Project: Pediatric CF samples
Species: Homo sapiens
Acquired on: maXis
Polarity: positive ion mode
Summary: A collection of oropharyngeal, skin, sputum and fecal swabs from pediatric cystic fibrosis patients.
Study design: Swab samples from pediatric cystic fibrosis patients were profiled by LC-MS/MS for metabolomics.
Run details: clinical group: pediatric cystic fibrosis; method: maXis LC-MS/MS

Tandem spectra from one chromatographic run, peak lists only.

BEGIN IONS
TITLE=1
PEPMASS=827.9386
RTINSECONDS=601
133.082 61
163.075 53
207.102 100
233.119 33
251.129 35
325.275 38
337.102 71
469.282 28
513.344 43
558.340 32
824.669 46
825.590 39
825.629 41
825.698 35
END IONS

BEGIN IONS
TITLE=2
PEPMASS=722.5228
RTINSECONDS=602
115.070 32
117.087 70
157.118 56
175.130 100
186.123 34
233.171 64
283.258 64
337.106 39
447.295 42
505.331 52
563.378 41
679.458 40
719.505 34
720.634 47
END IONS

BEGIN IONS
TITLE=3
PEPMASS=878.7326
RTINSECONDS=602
117.086 18
133.085 15
175.128 12
309.279 100
310.282 39
337.103 21
451.352 37
452.367 17
469.361 20
533.376 14
808.591 16
875.615 31
876.619 18
878.731 57
END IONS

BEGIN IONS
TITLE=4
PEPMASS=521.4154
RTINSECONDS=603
125.058 4
171.130 6
198.133 4
255.230 4
319.222 20
321.199 4
321.237 16
322.236 6
337.112 6
350.125 4
433.326 4
519.261 5
519.404 24
521.415 100
END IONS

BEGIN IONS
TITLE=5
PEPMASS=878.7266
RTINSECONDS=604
133.094 4
177.110 6
183.218 3
309.277 26
310.283 16
319.225 5
451.351 100
452.358 32
453.354 3
469.364 54
470.366 17
875.604 20
876.605 19
878.724 15
END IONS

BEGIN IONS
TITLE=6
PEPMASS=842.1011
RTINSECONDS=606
157.119 27
175.132 58
186.118 47
233.174 100
291.214 32
313.198 26
389.254 26
429.372 38
447.289 32
621.415 25
838.465 49
839.469 35
839.668 46
842.106 51
END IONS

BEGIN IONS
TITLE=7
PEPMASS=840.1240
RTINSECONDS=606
157.121 12
159.136 14
175.128 43
186.121 12
233.174 22
251.185 12
273.183 15
349.254 12
447.293 12
563.378 18
621.417 12
837.455 100
838.464 45
840.124 12
END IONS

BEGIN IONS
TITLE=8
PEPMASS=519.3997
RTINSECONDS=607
131.081 5
171.139 6
213.185 5
233.112 6
251.233 5
255.224 9
256.231 4
261.141 9
263.168 5
319.222 75
320.230 9
321.238 10
516.428 4
519.401 100
END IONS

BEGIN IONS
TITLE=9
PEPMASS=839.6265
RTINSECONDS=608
117.087 25
157.118 16
175.130 38
233.170 41
244.164 14
291.218 21
407.302 16
447.288 19
505.333 11
621.422 12
836.708 12
837.461 100
837.671 15
839.632 22
END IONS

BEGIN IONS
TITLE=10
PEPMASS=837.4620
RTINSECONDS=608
115.074 17
117.089 24
175.129 26
195.144 11
233.171 14
291.213 21
309.278 53
311.290 11
337.101 18
407.297 10
447.291 12
521.402 11
835.481 27
837.463 100
END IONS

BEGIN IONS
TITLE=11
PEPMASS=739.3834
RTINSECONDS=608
133.084 89
163.075 54
177.110 23
207.101 48
233.117 28
239.144 32
251.125 37
293.205 27
326.266 34
735.530 22
736.497 22
736.543 24
737.554 100
737.622 42
END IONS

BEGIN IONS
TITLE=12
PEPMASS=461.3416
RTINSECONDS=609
157.121 6
159.114 6
173.131 7
177.053 6
195.176 6
196.065 5
269.014 4
303.227 5
333.216 5
362.180 6
443.332 9
443.407 6
444.324 5
461.338 100
END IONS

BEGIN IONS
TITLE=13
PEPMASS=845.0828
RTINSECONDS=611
175.131 32
186.119 40
233.172 18
331.209 18
389.249 23
447.290 35
505.329 17
621.421 19
679.457 31
841.595 20
842.102 22
842.601 54
843.099 18
845.080 100
END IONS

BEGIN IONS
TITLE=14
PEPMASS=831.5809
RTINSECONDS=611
117.087 14
157.118 11
271.261 14
309.276 79
310.278 18
337.106 13
365.137 14
519.396 10
563.382 12
621.414 8
827.619 19
828.628 16
829.640 40
831.581 100
END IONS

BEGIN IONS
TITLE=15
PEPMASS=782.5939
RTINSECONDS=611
133.085 6
145.083 7
177.107 6
227.197 100
228.198 9
307.262 6
323.255 6
325.274 11
337.101 18
338.103 6
365.130 28
466.379 5
779.584 6
782.583 8
END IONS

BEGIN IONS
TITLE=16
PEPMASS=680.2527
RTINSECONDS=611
337.102 37
338.104 8
365.133 100
366.136 23
367.142 3
END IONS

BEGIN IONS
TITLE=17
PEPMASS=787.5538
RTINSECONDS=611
227.199 12
260.227 6
309.274 21
337.102 27
365.134 24
366.134 7
445.233 7
471.338 15
472.343 7
588.553 5
783.602 8
784.611 10
785.609 37
787.552 100
END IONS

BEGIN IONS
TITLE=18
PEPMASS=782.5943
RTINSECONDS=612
133.080 10
171.135 8
177.114 9
199.167 11
227.198 100
228.201 26
255.230 7
283.177 10
325.271 20
337.105 23
365.130 26
465.371 7
471.333 14
780.575 7
END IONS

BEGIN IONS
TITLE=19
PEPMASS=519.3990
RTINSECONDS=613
99.039 9
124.113 7
164.919 8
171.137 58
195.169 9
214.184 7
233.106 11
233.232 9
243.141 8
255.223 8
261.141 9
319.221 93
517.387 14
519.396 100
END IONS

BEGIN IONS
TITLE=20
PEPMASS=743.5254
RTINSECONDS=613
133.083 4
227.199 6
260.228 3
309.271 11
337.104 9
365.132 4
401.202 3
405.229 3
678.604 5
739.562 6
740.565 10
741.490 6
741.580 32
743.528 100
END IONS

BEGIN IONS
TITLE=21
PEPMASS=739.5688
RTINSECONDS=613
133.080 7
199.166 5
227.126 5
227.196 100
228.201 34
239.146 11
255.230 5
260.233 10
325.268 13
326.272 6
337.102 8
422.357 6
737.565 14
739.570 65
END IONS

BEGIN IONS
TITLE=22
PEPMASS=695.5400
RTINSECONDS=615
177.108 8
183.093 9
223.136 10
227.198 79
228.200 8
308.259 8
323.203 8
325.269 19
326.270 9
657.433 8
692.471 13
692.519 16
693.492 30
695.537 100
END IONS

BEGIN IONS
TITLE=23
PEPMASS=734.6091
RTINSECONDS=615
133.083 29
177.112 10
227.198 36
239.144 25
279.228 11
321.240 12
323.258 26
325.271 30
337.103 100
338.107 34
421.353 22
731.545 12
732.495 11
734.614 17
END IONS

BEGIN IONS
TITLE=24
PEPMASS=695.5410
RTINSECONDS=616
149.103 5
209.117 7
227.199 72
228.201 16
253.215 5
277.176 5
307.260 6
325.273 11
343.290 6
359.240 5
365.139 7
692.518 13
693.522 34
695.538 100
END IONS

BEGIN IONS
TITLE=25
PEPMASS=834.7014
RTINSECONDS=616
177.106 8
183.210 9
233.112 42
309.277 100
310.279 27
311.290 14
337.102 35
365.130 8
517.383 54
518.388 23
519.394 15
831.575 15
831.656 9
834.708 15
END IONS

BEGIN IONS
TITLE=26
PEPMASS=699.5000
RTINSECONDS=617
147.115 7
227.197 4
229.212 3
250.252 3
262.251 20
263.259 3
359.209 3
387.254 3
417.229 3
467.309 3
518.496 3
696.542 20
697.557 40
699.499 100
END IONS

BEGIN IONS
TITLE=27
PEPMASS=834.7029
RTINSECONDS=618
117.087 20
133.081 7
233.112 51
309.277 100
310.280 27
337.104 54
338.109 16
517.385 91
518.387 49
519.397 30
520.394 10
831.636 10
831.688 10
834.704 18
END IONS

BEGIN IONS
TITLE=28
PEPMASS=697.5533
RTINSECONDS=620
133.097 7
177.109 8
227.201 14
228.202 6
262.250 29
263.252 11
280.263 7
320.153 6
337.099 8
355.280 6
694.528 5
695.477 10
695.544 95
697.557 100
END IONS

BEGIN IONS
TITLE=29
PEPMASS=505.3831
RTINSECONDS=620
173.139 2
189.128 2
227.195 2
235.164 2
249.121 2
255.226 4
256.226 3
261.144 2
263.133 2
339.325 2
488.469 2
502.362 2
503.312 3
505.385 100
END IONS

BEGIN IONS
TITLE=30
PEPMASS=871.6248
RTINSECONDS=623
117.088 61
157.119 53
175.128 80
186.120 45
233.173 100
244.163 39
291.214 48
349.255 45
505.337 46
563.377 45
868.653 41
868.706 52
869.142 46
871.627 95
END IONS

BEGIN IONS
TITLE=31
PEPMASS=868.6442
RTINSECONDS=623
101.092 28
115.071 39
117.087 36
175.129 100
215.139 38
215.160 28
233.169 62
244.166 44
291.214 29
302.202 39
447.303 33
465.345 28
866.695 50
868.636 38
END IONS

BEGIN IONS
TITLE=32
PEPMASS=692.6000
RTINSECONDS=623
177.112 33
195.119 30
283.261 40
307.262 36
323.260 41
325.266 100
326.278 25
341.272 27
343.280 26
377.322 28
378.329 27
399.302 22
689.527 37
690.526 46
END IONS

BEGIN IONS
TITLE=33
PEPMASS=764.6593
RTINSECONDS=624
283.260 100
284.263 16
337.104 13
761.526 3
764.659 9
END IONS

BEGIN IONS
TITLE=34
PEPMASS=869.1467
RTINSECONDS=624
117.087 33
157.119 42
159.136 24
175.131 100
186.121 25
215.143 22
233.172 56
234.176 20
291.216 36
302.204 26
349.253 22
389.250 20
563.382 22
869.152 20
END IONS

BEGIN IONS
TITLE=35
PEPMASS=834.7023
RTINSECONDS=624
175.133 5
177.110 10
233.116 4
233.169 5
307.260 5
309.278 100
310.280 17
365.134 6
517.383 10
519.393 6
831.630 5
831.682 8
832.577 5
834.707 22
END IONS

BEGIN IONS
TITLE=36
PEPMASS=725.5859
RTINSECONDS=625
117.089 29
175.129 30
283.258 14
291.216 19
337.105 13
380.747 11
409.260 12
447.294 13
496.836 12
563.379 14
621.427 10
679.463 17
723.550 14
725.589 100
END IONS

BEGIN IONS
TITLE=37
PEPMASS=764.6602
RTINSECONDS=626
89.054 4
133.083 4
283.261 100
284.263 19
315.289 3
337.102 4
761.550 5
764.657 12
END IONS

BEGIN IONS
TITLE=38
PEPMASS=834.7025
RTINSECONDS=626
177.109 7
307.266 6
309.279 100
310.283 14
311.290 4
323.253 4
371.236 4
519.291 4
519.400 4
531.367 4
831.641 4
832.579 5
832.667 4
834.711 21
END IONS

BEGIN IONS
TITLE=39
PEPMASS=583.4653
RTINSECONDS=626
134.104 11
135.075 10
149.092 10
157.080 10
165.089 9
195.102 19
196.105 9
283.281 13
317.173 14
423.361 100
424.358 11
505.325 16
581.459 16
581.509 17
END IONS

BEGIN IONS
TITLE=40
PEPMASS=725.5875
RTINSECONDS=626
115.069 9
117.087 8
175.131 23
233.183 8
244.162 12
283.262 8
447.291 15
467.304 8
505.336 9
621.417 9
679.458 7
722.637 9
723.576 10
725.585 100
END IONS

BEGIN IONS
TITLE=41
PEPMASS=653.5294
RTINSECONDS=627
183.098 4
337.102 100
338.107 17
339.109 5
651.516 24
653.530 35
END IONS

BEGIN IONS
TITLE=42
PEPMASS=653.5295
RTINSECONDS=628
337.103 100
338.107 23
651.515 17
653.529 21
END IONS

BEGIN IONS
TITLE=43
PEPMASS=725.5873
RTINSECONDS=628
117.086 12
199.167 21
233.174 13
255.149 7
260.237 10
283.261 18
284.264 16
411.358 8
438.292 15
447.290 11
563.378 8
621.420 13
723.557 8
725.589 100
END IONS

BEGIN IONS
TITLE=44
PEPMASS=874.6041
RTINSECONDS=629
175.125 53
186.122 36
215.147 42
233.172 40
273.181 41
291.213 40
302.207 35
447.291 36
679.457 40
871.120 62
871.631 56
872.119 59
872.650 50
874.611 100
END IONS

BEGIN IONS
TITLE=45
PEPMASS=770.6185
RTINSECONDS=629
147.069 10
159.114 13
199.164 34
227.119 16
284.267 16
293.211 19
337.104 10
365.139 23
417.233 10
483.333 11
766.590 17
767.560 14
767.616 22
770.624 100
END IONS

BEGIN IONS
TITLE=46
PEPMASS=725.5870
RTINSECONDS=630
115.073 8
175.133 9
199.163 21
283.260 8
284.261 16
380.247 7
389.245 8
409.265 7
438.287 9
447.285 10
505.326 8
621.423 10
723.547 12
725.587 100
END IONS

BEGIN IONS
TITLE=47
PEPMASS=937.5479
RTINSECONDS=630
111.114 4
307.262 13
308.259 4
365.135 5
413.031 5
521.880 4
551.325 4
904.724 4
933.733 5
934.706 6
935.529 41
935.652 4
935.683 6
937.552 100
END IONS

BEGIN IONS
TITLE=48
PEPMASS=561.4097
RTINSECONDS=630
137.066 5
139.101 5
159.092 6
197.149 6
227.197 6
233.032 6
255.276 5
276.154 5
277.134 11
302.210 6
559.397 23
559.433 11
559.512 36
561.409 100
END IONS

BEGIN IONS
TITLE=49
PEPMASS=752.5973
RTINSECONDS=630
199.159 5
207.170 7
227.198 100
228.199 11
255.235 5
308.260 6
311.296 7
312.293 4
338.104 4
399.275 6
749.538 8
750.526 5
750.620 6
752.598 28
END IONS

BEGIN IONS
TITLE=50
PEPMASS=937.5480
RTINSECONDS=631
137.097 3
223.175 3
247.185 3
307.262 14
351.280 4
396.024 5
413.034 5
527.166 4
933.690 3
934.649 3
934.730 3
935.526 30
935.659 3
937.548 100
END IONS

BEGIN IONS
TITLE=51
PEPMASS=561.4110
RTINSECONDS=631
119.084 5
123.039 6
124.082 13
167.104 5
213.186 5
249.113 9
255.233 20
257.277 5
275.123 7
310.307 5
337.103 6
559.398 8
559.512 30
561.409 100
END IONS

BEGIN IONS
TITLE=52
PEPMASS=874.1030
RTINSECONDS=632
117.086 50
175.130 26
186.121 36
215.143 34
233.173 57
331.219 29
447.296 27
561.406 42
563.374 29
679.460 35
871.125 31
871.628 87
871.679 34
874.102 100
END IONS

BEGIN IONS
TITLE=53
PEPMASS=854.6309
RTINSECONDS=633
89.059 7
197.115 8
283.260 84
284.263 20
307.259 12
308.260 7
365.143 6
547.409 6
850.610 7
851.667 13
851.712 12
852.637 12
852.690 16
854.636 100
END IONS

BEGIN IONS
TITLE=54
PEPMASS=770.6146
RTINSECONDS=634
190.164 6
199.163 7
283.258 10
284.269 6
285.262 6
303.185 7
311.175 7
337.099 10
365.134 20
767.592 6
768.561 9
768.607 10
768.997 6
770.618 100
END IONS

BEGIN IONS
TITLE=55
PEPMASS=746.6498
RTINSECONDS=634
227.121 11
307.259 13
309.276 100
310.280 33
311.291 18
337.097 14
366.129 8
709.520 8
743.532 11
743.587 16
744.523 7
744.570 8
744.832 8
746.659 7
END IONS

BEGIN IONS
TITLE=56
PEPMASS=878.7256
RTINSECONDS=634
133.084 12
309.276 100
310.280 19
315.290 13
365.137 16
441.357 11
561.407 46
562.415 51
563.384 11
563.417 13
853.600 13
875.102 18
876.748 11
878.725 46
END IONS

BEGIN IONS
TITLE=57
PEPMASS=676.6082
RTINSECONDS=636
283.262 16
284.266 5
337.102 50
365.134 100
366.136 12
END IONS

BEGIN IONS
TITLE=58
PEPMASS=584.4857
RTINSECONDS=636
83.044 11
157.096 14
227.196 20
293.202 14
299.162 18
301.139 47
301.176 14
327.191 12
383.328 18
384.335 10
397.342 100
398.362 19
411.362 57
581.468 11
END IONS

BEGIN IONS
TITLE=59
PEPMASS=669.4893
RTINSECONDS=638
145.100 4
159.121 5
183.102 5
187.140 4
226.946 5
228.202 7
229.207 5
273.166 5
401.218 5
629.439 6
666.488 8
666.588 11
667.555 13
669.486 100
END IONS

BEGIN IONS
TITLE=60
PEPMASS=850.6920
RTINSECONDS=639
119.082 8
133.085 12
221.139 7
283.265 17
307.259 100
308.264 16
315.281 8
323.255 12
337.113 8
421.345 7
505.381 8
847.604 10
847.680 7
850.700 21
END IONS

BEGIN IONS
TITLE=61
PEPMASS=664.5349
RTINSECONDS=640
109.098 12
171.134 19
199.166 22
227.198 100
267.114 10
291.213 12
307.263 14
353.161 12
380.259 13
661.461 22
661.511 11
662.464 25
662.544 18
664.538 22
END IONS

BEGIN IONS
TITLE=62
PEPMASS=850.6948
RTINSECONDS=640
177.107 11
263.238 10
271.258 8
283.260 30
307.261 100
308.261 37
309.276 14
323.255 8
533.423 8
534.415 9
553.429 7
847.707 8
848.692 7
850.698 24
END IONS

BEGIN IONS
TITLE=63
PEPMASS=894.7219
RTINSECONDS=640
117.089 17
175.131 22
177.110 14
233.174 30
265.166 14
283.261 14
307.260 100
308.261 38
309.273 12
323.255 24
365.129 13
603.407 12
892.725 17
894.726 27
END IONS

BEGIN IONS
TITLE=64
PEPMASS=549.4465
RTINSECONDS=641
133.094 7
179.099 7
199.166 40
233.075 8
319.218 9
321.231 16
337.105 45
338.108 11
371.248 7
375.338 8
546.383 9
546.606 7
547.424 35
549.443 100
END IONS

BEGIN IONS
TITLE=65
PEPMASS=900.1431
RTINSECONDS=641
117.088 56
157.119 27
175.130 100
186.122 42
215.142 24
227.195 34
233.172 63
255.237 27
291.214 52
505.325 24
853.576 27
896.739 33
897.665 69
900.136 64
END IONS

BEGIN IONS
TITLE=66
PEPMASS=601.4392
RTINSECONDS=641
261.108 10
303.223 10
315.157 40
317.169 100
318.178 18
319.177 11
365.129 32
411.365 20
412.368 13
413.365 12
598.458 14
599.434 29
599.487 15
601.445 77
END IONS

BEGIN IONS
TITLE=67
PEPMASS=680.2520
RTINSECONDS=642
283.262 7
337.101 42
338.106 10
365.133 100
366.137 21
367.143 3
END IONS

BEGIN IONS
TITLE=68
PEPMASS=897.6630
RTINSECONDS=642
99.075 41
115.070 34
157.118 41
175.129 57
227.197 32
233.169 57
273.180 40
307.263 61
389.265 28
795.542 26
894.722 100
895.665 49
895.725 62
897.668 64
END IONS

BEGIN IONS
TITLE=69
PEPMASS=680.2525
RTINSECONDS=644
283.261 9
337.102 46
338.104 10
365.133 100
366.137 17
367.143 4
END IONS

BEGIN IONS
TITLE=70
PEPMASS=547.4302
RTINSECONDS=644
95.080 5
112.123 5
199.165 31
201.160 5
217.158 5
261.139 21
291.196 20
319.221 30
320.232 6
337.104 36
389.302 7
545.372 7
545.413 19
547.429 100
END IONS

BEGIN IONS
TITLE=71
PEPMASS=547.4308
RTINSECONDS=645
95.081 8
111.113 10
199.165 60
200.175 10
205.114 10
261.143 13
263.156 8
319.222 28
320.223 17
337.102 45
338.104 14
545.372 18
545.410 19
547.428 100
END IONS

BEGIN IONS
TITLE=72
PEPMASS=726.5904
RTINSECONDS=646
177.106 11
216.923 5
261.075 6
279.084 9
297.097 6
317.221 6
337.315 7
362.721 6
447.308 6
449.436 5
679.463 8
723.567 24
724.574 21
726.591 100
END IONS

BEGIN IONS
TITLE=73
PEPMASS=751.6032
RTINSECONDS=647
151.069 4
177.109 4
223.130 4
309.279 10
310.284 8
311.294 8
327.193 4
337.093 5
351.227 6
465.338 7
499.390 4
748.635 4
749.575 6
751.600 100
END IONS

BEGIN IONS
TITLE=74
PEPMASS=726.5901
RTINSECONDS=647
127.074 5
137.130 4
139.115 3
161.131 3
249.143 4
299.122 4
397.378 5
401.231 4
415.391 4
501.391 4
723.452 4
723.575 21
724.569 22
726.591 100
END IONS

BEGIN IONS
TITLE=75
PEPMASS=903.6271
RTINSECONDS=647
117.088 22
175.128 33
215.141 22
244.160 34
273.183 33
389.248 25
447.290 31
737.494 25
764.566 24
900.143 46
900.674 40
901.150 26
901.647 39
903.629 100
END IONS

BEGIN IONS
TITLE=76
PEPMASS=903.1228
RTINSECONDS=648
115.070 40
175.130 49
233.170 45
244.161 23
621.416 48
679.456 31
764.560 50
765.572 26
795.540 24
899.681 54
900.158 48
900.652 75
901.157 41
903.122 100
END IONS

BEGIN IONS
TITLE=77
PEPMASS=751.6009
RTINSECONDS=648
309.273 14
310.284 10
311.295 18
312.299 5
325.246 6
337.103 8
367.357 6
465.329 9
748.500 7
748.603 5
749.516 6
749.587 12
749.648 5
751.605 100
END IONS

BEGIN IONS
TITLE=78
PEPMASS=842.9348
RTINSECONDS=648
133.081 46
147.045 21
163.073 47
177.110 21
207.100 29
227.195 25
251.131 33
295.154 23
337.100 34
365.134 53
499.372 26
525.349 22
839.656 37
840.667 100
END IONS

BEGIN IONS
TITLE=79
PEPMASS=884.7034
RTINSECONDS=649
101.057 6
177.107 19
227.198 100
228.202 19
229.205 9
271.236 7
359.278 7
501.358 7
724.651 7
881.595 6
881.680 16
882.639 7
882.685 8
884.707 24
END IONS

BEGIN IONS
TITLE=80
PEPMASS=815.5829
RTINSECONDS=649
255.229 7
256.233 7
337.102 17
499.349 6
499.378 7
501.381 8
634.573 22
635.573 6
636.596 6
652.593 9
811.619 26
812.637 24
813.635 40
815.588 100
END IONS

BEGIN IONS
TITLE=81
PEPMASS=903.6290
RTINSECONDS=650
175.131 26
233.172 20
273.180 20
447.297 23
563.373 19
679.450 21
737.497 23
764.557 17
900.144 28
900.648 64
901.149 21
901.647 29
901.698 20
903.624 100
END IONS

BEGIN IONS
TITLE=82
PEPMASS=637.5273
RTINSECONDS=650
159.113 7
211.089 10
241.219 7
283.268 9
284.258 8
295.206 10
325.196 12
337.104 10
379.212 7
634.477 6
634.538 11
635.440 11
635.515 24
637.535 100
END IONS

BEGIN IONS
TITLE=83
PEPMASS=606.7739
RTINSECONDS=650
108.083 60
233.172 48
244.164 38
313.193 44
365.133 66
389.255 40
395.362 43
447.292 99
503.325 50
505.329 55
563.382 41
603.454 100
604.413 47
604.462 83
END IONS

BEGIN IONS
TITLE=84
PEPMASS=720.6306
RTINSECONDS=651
283.259 100
284.263 15
307.260 20
308.264 5
720.635 4
END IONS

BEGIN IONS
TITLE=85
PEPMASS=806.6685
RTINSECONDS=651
133.078 7
255.230 10
283.260 62
284.265 14
307.259 100
308.261 20
309.270 9
323.254 43
324.256 7
365.135 9
803.357 14
804.358 24
804.636 8
806.667 7
END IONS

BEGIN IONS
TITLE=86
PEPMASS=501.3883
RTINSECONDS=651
93.063 7
99.005 9
133.098 9
147.117 6
196.141 8
199.172 14
203.105 7
215.098 6
217.116 100
233.114 6
258.185 7
337.094 6
365.138 18
499.374 24
END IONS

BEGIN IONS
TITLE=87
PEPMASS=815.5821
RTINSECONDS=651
278.242 9
337.099 19
365.134 15
485.334 10
499.331 10
501.384 25
502.393 12
533.426 9
652.582 9
811.620 27
812.635 22
813.584 13
813.635 54
815.579 100
END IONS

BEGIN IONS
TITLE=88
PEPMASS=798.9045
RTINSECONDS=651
133.080 49
163.078 21
164.078 18
177.111 19
189.090 26
207.102 56
227.197 40
251.127 40
295.148 20
325.216 18
425.252 19
505.336 19
795.625 100
796.640 87
END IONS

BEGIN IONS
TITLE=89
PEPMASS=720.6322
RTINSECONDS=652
227.194 3
283.260 100
284.262 20
307.259 22
308.263 6
720.631 4
END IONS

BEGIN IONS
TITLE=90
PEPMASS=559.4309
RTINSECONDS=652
125.093 3
243.155 3
261.140 26
262.147 6
275.159 100
276.162 5
301.170 4
311.289 3
411.367 5
412.352 4
429.327 3
557.415 5
559.429 25
END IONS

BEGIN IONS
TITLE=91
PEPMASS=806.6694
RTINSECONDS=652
133.084 12
227.196 12
255.230 5
283.260 36
307.260 100
308.265 13
309.274 11
323.254 31
324.258 14
327.201 5
803.359 5
803.561 5
804.360 6
806.658 5
END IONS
